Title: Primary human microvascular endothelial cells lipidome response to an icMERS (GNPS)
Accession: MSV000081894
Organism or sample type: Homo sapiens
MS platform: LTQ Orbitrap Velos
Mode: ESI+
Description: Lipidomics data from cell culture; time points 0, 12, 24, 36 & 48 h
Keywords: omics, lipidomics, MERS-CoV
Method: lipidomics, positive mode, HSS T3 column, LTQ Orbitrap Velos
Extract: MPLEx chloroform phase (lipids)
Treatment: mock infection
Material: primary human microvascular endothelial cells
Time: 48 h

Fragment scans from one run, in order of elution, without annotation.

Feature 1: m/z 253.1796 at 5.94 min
109.1012=12
113.0596=16
123.0805=21
125.0961=22
137.0962=15
149.0598=16
149.1327=15
151.0733=13
164.0834=18
177.1278=21
189.1638=12
193.1588=21
195.1012=25
195.1380=15
217.1592=24
235.1325=16
235.1695=45
253.1775=100

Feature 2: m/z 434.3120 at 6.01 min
113.0703=8
123.1492=8
125.0867=8
139.0109=7
223.2371=7
229.2276=7
265.0895=6
346.0266=6
350.3347=8
358.2590=7
371.3610=14
374.2603=10
376.2377=100
388.2015=13
389.2268=97
399.3230=16
416.3251=43
417.2734=29

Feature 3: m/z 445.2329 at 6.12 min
123.0416=29
137.0581=23
179.1034=19
181.0841=33
183.0635=16
195.1000=36
197.0783=16
197.1147=27
239.1259=30
253.1428=15
255.1209=63
255.1565=43
295.1897=18
313.1986=63
329.1583=48
341.0181=26
371.2396=58
385.2561=100

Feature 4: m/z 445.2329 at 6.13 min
195.1840=14
197.0952=13
239.2337=22
253.2122=18
255.1308=50
269.0814=17
295.2342=12
311.3421=11
313.1658=66
329.1452=39
371.1646=60
385.2764=79
387.3917=13
413.2834=11
426.4298=15
427.3438=42
428.2809=27
429.1236=100

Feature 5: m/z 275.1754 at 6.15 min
149.0803=13
153.1217=17
169.1049=4
175.1902=4
201.2238=5
203.2246=4
205.2034=6
215.1409=16
217.2145=10
218.2596=4
219.1335=100
229.1654=16
231.2121=6
233.1841=10
239.1693=6
247.1778=13
257.1788=69
258.1329=12

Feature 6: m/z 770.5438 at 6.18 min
377.3354=5
379.4114=5
392.3124=6
393.3611=52
394.3833=100
395.2808=58
499.3316=6
562.2294=5
629.7128=13
633.5505=5
668.4928=7
672.8658=8
727.8196=8
735.5687=15
741.3062=6
752.4583=10
753.4893=48
761.8949=8

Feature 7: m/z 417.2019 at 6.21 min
90.8728=28
119.0857=100
120.0892=67
123.0415=39
123.1172=45
137.0979=32
140.1435=83
149.0599=44
181.0859=46
195.1000=37
214.7715=29
255.1206=36
256.8195=36
271.9629=35
330.7034=42
342.1016=32
370.2324=67
405.2477=28

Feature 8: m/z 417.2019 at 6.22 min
119.1257=12
211.1330=10
231.1852=11
265.1948=16
269.2622=10
285.2261=13
329.1888=19
343.1941=15
357.3783=19
359.0508=17
370.3972=21
371.3355=11
372.2318=22
381.3102=10
382.3335=15
385.2925=14
399.2229=100
400.2296=47

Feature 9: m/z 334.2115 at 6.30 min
97.0867=4
101.0939=5
149.0177=6
167.1169=5
171.0551=6
233.2119=3
250.0995=26
251.2123=26
260.2666=11
264.1320=6
274.2557=3
276.2577=4
278.2029=4
292.3353=7
302.1730=3
306.2239=6
316.2246=100
317.1696=10

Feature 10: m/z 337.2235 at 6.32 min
99.1203=3
123.1441=7
137.1242=3
167.1587=3
179.1654=3
225.2535=5
253.1979=5
263.1611=6
277.2815=6
279.1514=13
281.2758=3
291.2185=6
292.2332=19
301.2687=7
305.3236=4
309.2260=5
319.2635=100
320.2298=75

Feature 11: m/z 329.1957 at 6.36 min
98.9840=100
102.0913=7
123.0413=9
123.1168=7
139.0736=6
140.1443=5
149.0602=9
174.9921=13
176.9892=8
181.0835=7
195.1013=4
213.1101=5
241.1425=4
255.1217=12
266.2500=4
269.1452=4
311.1540=4
311.2004=5

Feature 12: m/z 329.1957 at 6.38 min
123.0691=18
149.1192=8
175.0564=16
197.1593=8
207.2107=9
217.0938=9
241.1971=17
250.9844=61
253.0144=97
255.1505=31
269.2124=19
271.2189=14
283.3054=19
287.2245=12
293.2627=14
311.1805=100
312.1677=20
314.3165=13

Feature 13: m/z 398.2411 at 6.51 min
195.2276=10
283.2102=11
297.2468=61
321.3201=9
323.1795=8
327.3623=9
335.3126=13
337.3763=10
338.2682=21
351.4077=7
352.3942=9
353.3144=27
362.2943=12
363.3731=18
366.3051=11
379.4195=20
380.2654=100
381.3335=71

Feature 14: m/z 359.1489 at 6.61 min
91.0540=14
257.1661=3
275.1774=15
276.1790=7
302.1865=100
303.1898=55
343.2257=7

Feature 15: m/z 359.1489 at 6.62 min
97.0910=4
127.0316=12
145.0333=5
219.1450=2
231.1150=3
249.0486=12
251.1066=27
267.0650=13
302.1912=100
303.2098=86
341.1751=18
342.2933=2

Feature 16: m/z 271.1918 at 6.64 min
109.1331=4
113.0196=9
165.1867=5
169.1050=4
171.1755=9
183.1756=9
197.1594=7
211.2074=7
213.1050=7
215.1212=6
217.2422=6
225.1532=28
227.1966=5
229.1773=7
235.1542=34
243.1194=7
253.1694=100
254.1810=44

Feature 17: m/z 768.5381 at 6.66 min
292.2045=8
374.3542=9
375.2383=4
376.2633=45
377.3371=6
392.3057=51
393.2567=100
414.0978=3
485.1939=2
569.4642=3
649.4487=5
664.8822=3
668.5289=4
710.6122=3
736.4980=5
750.6700=9
751.5983=42
757.5556=6

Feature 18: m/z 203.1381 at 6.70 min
55.9715=3
113.1230=10
125.1398=3
140.1261=18
143.1348=2
155.1704=100
157.1130=8
161.0925=32
162.0992=2
170.2071=12
175.2056=24
185.1743=38

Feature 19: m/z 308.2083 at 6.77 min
109.1132=9
115.1239=4
123.0985=8
151.1706=5
183.1881=4
193.1528=7
195.1517=11
207.1625=8
208.1371=7
221.1196=33
225.2004=6
235.2693=7
249.2319=9
251.1463=21
253.1785=45
273.2667=13
277.1863=29
291.2216=100

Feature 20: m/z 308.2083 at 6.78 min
207.0804=100
224.1342=44
225.1268=10
234.2345=2
248.0898=4
250.2670=3
252.1988=4
262.3062=3
272.3363=6
273.2599=3
276.1992=2
290.2215=40
291.1750=31

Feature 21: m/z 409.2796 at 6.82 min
277.2129=2
292.2346=19
293.2506=36
309.2218=3
332.3131=4
333.2900=13
335.2460=5
336.3169=3
349.3410=3
351.3795=3
361.2596=6
362.2304=3
364.3880=3
390.6526=3
391.3669=19
392.2993=100
394.3427=2

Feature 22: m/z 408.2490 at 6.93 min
292.2146=100
308.2511=5
332.2742=25
334.2624=5
360.2688=12
361.2712=6
389.3824=2
390.3253=11
391.3048=5
393.3578=3

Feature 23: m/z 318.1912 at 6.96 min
95.1318=12
97.0994=14
109.0840=10
111.0926=16
113.1378=48
123.1346=13
127.0557=13
157.1567=7
167.2019=7
169.1316=12
171.1967=14
184.2264=7
237.2594=7
255.2604=10
260.2682=8
283.3250=11
300.2487=49
301.1796=100

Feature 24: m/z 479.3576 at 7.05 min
102.1276=100
103.1308=39
104.1343=4
140.1433=3
193.0630=2
308.1967=3
374.2430=2
392.2540=13
423.1326=8
479.3577=6

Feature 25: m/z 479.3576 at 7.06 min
102.0938=16
366.2683=2
367.3196=5
377.3137=4
392.2035=100
403.2798=3
419.3328=4
421.3269=9
423.0756=11
434.3395=2
444.3967=3
460.5276=3
461.3244=15
462.3049=40

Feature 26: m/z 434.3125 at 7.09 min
101.0939=3
113.0332=4
123.1390=7
257.1697=3
279.2261=4
292.2271=3
322.0518=4
332.2383=4
333.2586=8
362.2333=3
374.2856=4
376.2914=100
388.2603=11
389.1705=48
399.2815=5
415.6600=9
416.3212=35
417.2105=27

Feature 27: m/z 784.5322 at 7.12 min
199.1751=9
392.4406=13
393.2905=6
407.3878=14
408.3583=27
409.2878=100
483.4524=7
570.3936=8
724.4337=8
731.5727=8
748.6301=15
749.5974=16
752.9783=9
754.3671=9
755.1885=18
766.6263=23
767.5211=26
776.7559=7

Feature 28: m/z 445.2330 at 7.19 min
166.1901=6
255.0121=16
297.2030=9
313.2717=6
327.3136=10
369.2892=13
371.2665=15
373.3653=9
376.3701=9
377.3019=18
382.3092=6
385.2344=16
387.3267=14
413.2802=9
427.3515=46
428.4791=22
429.1243=100
429.9505=10

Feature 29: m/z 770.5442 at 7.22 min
251.1751=9
376.2598=9
377.4509=18
379.2700=12
392.3934=13
393.3269=18
394.3449=52
395.3684=100
398.3167=14
570.3036=10
571.3997=8
674.6195=17
735.6384=40
740.2852=31
752.4745=70
753.6127=50
758.9499=13
762.3196=20

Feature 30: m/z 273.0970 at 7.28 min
135.1479=3
149.1393=4
151.1710=6
171.0870=2
185.2108=2
187.1899=3
201.2092=4
203.0555=12
213.0608=100
215.1171=9
217.2270=8
227.1235=5
229.1136=4
231.2339=9
237.2115=3
245.1724=9
255.1912=35
256.2419=7

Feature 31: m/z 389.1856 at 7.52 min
97.0459=4
105.0674=100
106.0695=60
107.0441=16
119.0726=8
127.0229=16
128.0289=8
129.0317=5
234.1761=4
264.0867=11
265.0905=15
266.0740=6
267.1775=9
281.0852=7
282.0994=24
283.0926=43
333.1773=13
371.2608=17

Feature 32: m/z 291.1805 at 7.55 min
123.0669=4
149.1051=9
163.1659=5
169.1004=13
178.9852=26
207.1348=3
209.0447=6
217.1751=4
221.1417=12
231.1189=8
233.1898=6
235.0579=100
245.1520=7
249.1819=5
255.2478=4
263.1624=5
273.1633=50
274.2113=5

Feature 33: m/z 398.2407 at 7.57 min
88.0953=7
283.1061=23
284.2490=9
292.2286=11
327.2677=9
335.2516=13
338.2552=9
340.2212=9
351.2311=6
352.1620=14
353.2719=16
362.4180=6
363.3359=16
366.2485=7
371.0926=9
380.2510=100
381.2007=58
389.7870=5

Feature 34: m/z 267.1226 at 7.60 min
95.0855=2
98.9840=100
109.1011=4
113.0598=2
119.0491=13
121.0648=4
121.1013=3
123.0800=3
123.1166=3
139.1119=2
149.0597=4
155.0468=14
164.0832=2
169.0862=5
191.1798=2
209.1902=2
211.1097=5
249.1844=5

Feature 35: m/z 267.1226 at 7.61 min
98.9930=9
105.1391=4
119.1331=3
121.0480=11
123.0847=4
129.0703=3
147.0600=7
155.0196=20
165.2033=2
169.0961=4
193.1567=2
207.1871=2
209.1701=6
211.1045=100
221.1639=3
225.2255=3
231.2114=13
249.1622=38

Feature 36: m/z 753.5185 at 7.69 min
376.2820=60
377.2494=100
378.2400=57
693.5402=5
736.5718=5

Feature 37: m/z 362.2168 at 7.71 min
99.1135=35
101.1202=10
109.0975=9
111.1280=14
123.1373=20
157.1381=9
278.2015=9
279.2283=16
288.2625=13
289.2559=11
292.2979=9
302.1830=23
304.1508=11
306.1628=23
316.3911=9
326.2985=10
344.2235=81
345.2078=100

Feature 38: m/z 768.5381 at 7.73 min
221.0649=6
336.2076=3
375.6851=9
377.4503=8
381.3356=3
392.4332=40
393.3272=100
398.4581=5
457.2529=4
467.3741=4
639.4152=6
649.5362=6
695.6813=4
714.5909=4
715.5280=3
732.9910=9
751.0621=12
751.6669=51

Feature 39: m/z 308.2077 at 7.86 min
164.1826=2
182.1812=3
196.2397=2
207.1222=100
208.1989=2
224.1507=39
225.1653=10
234.2461=4
252.1975=3
272.1664=4
273.2238=4
280.2999=3
290.2573=35
291.2036=36

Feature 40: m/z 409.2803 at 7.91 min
123.1505=11
179.0426=8
210.1829=9
255.2165=11
279.1447=8
297.2756=11
307.2240=9
321.0501=10
335.3127=18
336.2318=8
337.2851=8
349.3246=23
351.2493=20
363.3900=11
373.3683=13
391.2364=100
392.2404=37
394.3335=21

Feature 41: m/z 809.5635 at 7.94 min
353.0494=16
376.2918=60
416.3248=46
433.2549=43
434.1925=100
549.4141=18
623.6429=15
624.6161=17
649.6444=24
679.5070=14
722.6349=37
749.7335=21
751.3884=22
779.6899=47
780.4198=38
791.5008=57
792.4276=82
793.5916=32

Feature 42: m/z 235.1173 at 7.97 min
95.0489=19
113.0596=21
123.0804=13
135.0805=16
147.0805=14
149.0598=59
151.0755=24
161.0962=22
165.0911=25
167.0706=10
175.1118=14
179.0704=40
179.1068=19
189.0909=18
189.1275=52
202.1230=9
217.1223=100
217.1591=10

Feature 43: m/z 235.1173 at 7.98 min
113.1075=11
137.1100=5
149.1030=8
151.1211=12
163.1296=3
165.1582=18
167.1073=10
175.1514=6
177.1819=4
179.1114=31
189.2268=12
191.1713=2
207.2146=7
217.1803=100

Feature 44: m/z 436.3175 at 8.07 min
248.2284=5
248.9709=6
285.0172=3
321.3362=3
324.3289=3
334.3323=4
352.3200=3
373.3993=4
376.2635=28
377.2921=100
378.2401=19
379.2114=3
391.3941=5
400.3022=5
401.4834=4
404.2328=4
418.3475=30
419.3589=16

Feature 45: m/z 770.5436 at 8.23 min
377.4064=37
378.3855=11
393.3376=48
394.3026=44
395.2409=39
439.4454=11
449.3288=11
465.5364=24
523.3732=12
568.8170=13
604.3946=13
634.2883=11
665.6212=11
669.6453=14
735.7646=13
740.8033=61
752.5785=22
753.5280=100

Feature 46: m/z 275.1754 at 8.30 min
149.0722=9
153.0770=28
169.0953=6
171.1361=4
187.1512=8
191.1142=6
201.1389=6
205.2604=8
215.2381=12
217.1532=8
218.2052=6
219.1243=100
229.2820=14
231.1104=4
233.2625=7
247.1922=11
257.1873=66
258.2531=4

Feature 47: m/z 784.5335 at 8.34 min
367.2730=17
392.3019=45
393.4243=95
409.3608=64
467.4856=17
468.4176=30
517.4569=15
547.3527=20
577.5935=15
606.5822=18
664.6786=18
686.4888=15
726.5095=24
741.4214=19
755.1102=100
766.3560=62
767.4879=44
776.3135=20

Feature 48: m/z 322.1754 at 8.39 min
123.1082=8
149.0821=7
210.2515=6
220.1248=8
224.2062=6
236.1961=9
238.2437=10
251.2898=10
252.2994=8
262.3134=9
263.2641=8
264.2292=11
266.1160=36
276.3175=9
277.2893=7
303.2554=28
304.2462=100
305.1449=79

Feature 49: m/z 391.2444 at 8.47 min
289.1784=10
306.1815=48
307.1848=64
308.1681=2
363.2462=2
391.2455=100

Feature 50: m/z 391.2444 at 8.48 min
170.1568=3
223.0914=4
289.1944=100
306.2433=75
307.1967=63
308.1747=7
362.3254=3
363.2609=3
372.3152=2
373.2730=8

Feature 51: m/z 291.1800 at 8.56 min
121.0862=4
149.0652=15
151.1047=6
163.1533=5
167.1662=3
169.1545=16
179.0317=29
203.1919=4
217.2376=4
221.1685=15
231.2053=5
233.1309=4
235.0787=100
245.1180=6
249.2647=4
255.1539=4
263.2431=6
273.2153=59

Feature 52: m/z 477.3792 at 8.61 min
102.1340=100
191.1399=6
209.0591=69
364.2772=18
365.3602=16
376.2737=15
390.1838=13
419.3676=9
421.2782=10
432.3053=5
439.3275=13
441.3990=8
442.3592=5
445.4283=3
458.3997=4
459.3684=24
460.3410=17
468.5342=5

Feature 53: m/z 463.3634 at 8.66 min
334.7508=4
350.2453=2
351.2511=4
375.3427=4
376.2564=100
403.2544=3
405.3744=8
407.0343=11
417.3154=2
418.3358=8
444.3507=2
445.2989=22
446.2652=17
454.6780=2

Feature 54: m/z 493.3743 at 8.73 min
102.1057=89
337.9082=4
375.3021=3
380.3238=10
381.3763=12
392.2862=100
393.4305=4
403.4432=3
406.2606=3
415.2862=2
433.2686=10
435.3216=12
448.3482=10
458.5226=4
463.4198=3
475.3582=37
476.4051=17
484.9725=3

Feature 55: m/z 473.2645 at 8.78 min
283.2170=9
359.3547=5
360.3507=6
361.3184=8
371.2111=12
372.3308=18
387.2298=8
408.9459=12
413.3326=7
415.4203=7
417.3486=21
425.4069=8
427.4709=6
428.3997=5
454.5095=5
455.4362=20
456.2867=14
464.8432=100

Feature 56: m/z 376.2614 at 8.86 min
209.1439=10
292.2951=11
293.2064=100
302.2240=40
303.2455=5
358.2922=75
359.2676=18

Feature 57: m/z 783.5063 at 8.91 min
308.3132=3
374.2626=10
389.2598=3
391.2887=7
392.3112=100
601.5928=2
699.5561=2
709.5151=3
723.3546=3
724.0582=3
725.5348=4
739.4568=3
746.9509=2
753.5310=5
765.3351=12
766.6716=8
772.5849=2
775.2108=3

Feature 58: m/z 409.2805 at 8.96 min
140.0572=8
195.1743=6
277.2171=7
307.3062=7
309.1767=10
321.4009=10
326.2130=6
327.2537=14
336.2410=13
349.2011=12
351.1888=12
353.3811=6
363.2620=8
373.3021=10
391.2928=95
392.3161=100
393.2133=7
394.2811=85

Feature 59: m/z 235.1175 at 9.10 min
83.1078=15
97.1288=24
113.1452=15
123.1247=9
135.0785=24
137.1396=11
149.0943=7
151.0650=36
161.1414=10
165.0925=59
167.1012=8
175.1479=14
177.1998=12
179.1240=49
189.1973=15
193.1424=20
207.1808=17
217.1786=100

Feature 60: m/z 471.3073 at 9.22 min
102.0859=4
133.0883=3
165.0748=3
177.0828=4
184.2189=3
271.2332=3
277.2568=11
302.2867=3
321.3274=5
331.2229=3
359.2570=100
371.2576=17
424.3661=8
427.3258=2
428.3154=4
453.4107=5
454.3521=3
462.3329=2

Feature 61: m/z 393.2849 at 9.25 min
281.1963=2
308.1972=41
309.2004=100
374.2438=7
375.2473=65

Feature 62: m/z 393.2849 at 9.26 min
308.2426=11
309.2422=13
374.3751=56
375.2844=100

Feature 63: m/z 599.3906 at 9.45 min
159.0105=3
184.1491=36
202.2511=3
216.0946=75
298.1845=100
299.2146=4
302.1754=22
345.3110=3
385.3349=53
416.2079=29
467.3823=55
468.4521=3
487.2126=3
499.3008=40
539.4365=4
541.4051=4
581.3868=15
582.4059=11

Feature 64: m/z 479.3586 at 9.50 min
102.1274=8
103.1306=3
129.0598=3
161.0365=11
163.0519=31
174.9751=3
179.0470=24
193.0625=57
298.1986=4
308.1972=62
351.6765=3
356.9811=3
367.0735=7
367.2641=4
374.2443=40
392.2546=100
423.1331=90
447.1676=7

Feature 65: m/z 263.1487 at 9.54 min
135.0714=5
141.0930=31
149.1674=15
151.1510=4
175.1232=5
177.1872=5
179.1982=8
189.1898=8
193.1850=5
203.1294=6
205.1454=10
207.0908=12
217.1480=13
219.1945=5
221.2549=5
227.2432=4
233.1820=7
245.1906=100

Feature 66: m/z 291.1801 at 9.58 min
109.1265=5
123.0930=4
149.1399=7
151.1598=8
163.1688=4
169.1412=14
177.1805=3
179.0458=28
207.2137=4
217.1479=4
221.1300=11
231.2364=3
233.1906=5
235.0502=100
245.1530=5
249.2407=5
255.1602=3
273.1865=76

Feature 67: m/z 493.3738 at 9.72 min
102.1042=77
363.2809=4
374.2856=4
375.2893=4
380.3403=4
381.2731=5
392.2793=100
393.1583=4
394.2412=3
415.1295=3
419.3684=5
433.4721=8
435.2764=7
447.4591=4
448.2905=7
475.4075=25
476.3672=10
484.9469=8

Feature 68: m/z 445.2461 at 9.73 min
227.2507=3
344.3640=3
387.3379=3
388.3671=3
411.3075=3
428.3817=14
429.3591=100
430.1389=14
437.8907=32

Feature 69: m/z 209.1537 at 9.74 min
83.0938=4
97.1116=6
107.1123=7
111.1111=5
121.0581=22
123.1358=7
125.1467=16
135.1051=13
139.1627=18
149.1717=14
151.1744=10
153.0816=15
163.1900=12
165.0525=6
167.0264=10
173.1834=4
181.1461=13
191.1407=100

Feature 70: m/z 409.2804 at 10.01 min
149.0944=3
185.1650=6
283.2605=3
287.1659=7
307.1985=4
309.2138=5
311.3752=3
319.3664=4
321.3078=6
323.2684=5
335.3927=7
349.3490=6
363.3685=10
373.3528=12
374.3614=3
391.2736=100
392.3014=63
400.2811=3

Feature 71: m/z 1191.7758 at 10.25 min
297.1878=45
419.3787=66
445.2559=91
451.3174=96
574.4084=33
586.5718=24
613.3800=60
740.6066=50
773.2001=26
888.4168=49
893.4272=78
918.2958=35
1106.7260=100
1111.6377=42
1136.9218=27
1155.7235=47
1159.8167=86
1174.0115=33

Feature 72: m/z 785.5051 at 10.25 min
131.1010=4
132.1183=4
133.0863=28
139.0727=14
192.9450=4
207.9989=5
227.2008=100
230.8020=5
281.1946=5
427.7137=4
454.4737=4
601.1118=4

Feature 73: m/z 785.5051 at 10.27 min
227.2159=32
392.3522=23
393.3280=38
394.2965=46
483.2253=5
647.6360=6
701.5507=6
725.5223=51
733.4042=7
739.6210=7
746.5417=7
755.3780=79
756.1260=10
767.4070=13
768.4611=100
769.1772=39
776.9671=44
777.6133=8

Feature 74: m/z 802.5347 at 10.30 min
102.0113=16
111.0435=25
129.0082=18
139.9774=16
199.1696=100
201.1125=34
227.1998=23
252.2698=12
257.0479=17
345.9872=13
360.1805=14
410.4463=15
443.1928=13
445.0886=18
465.1794=14
617.5638=22
699.1496=15
761.8461=14
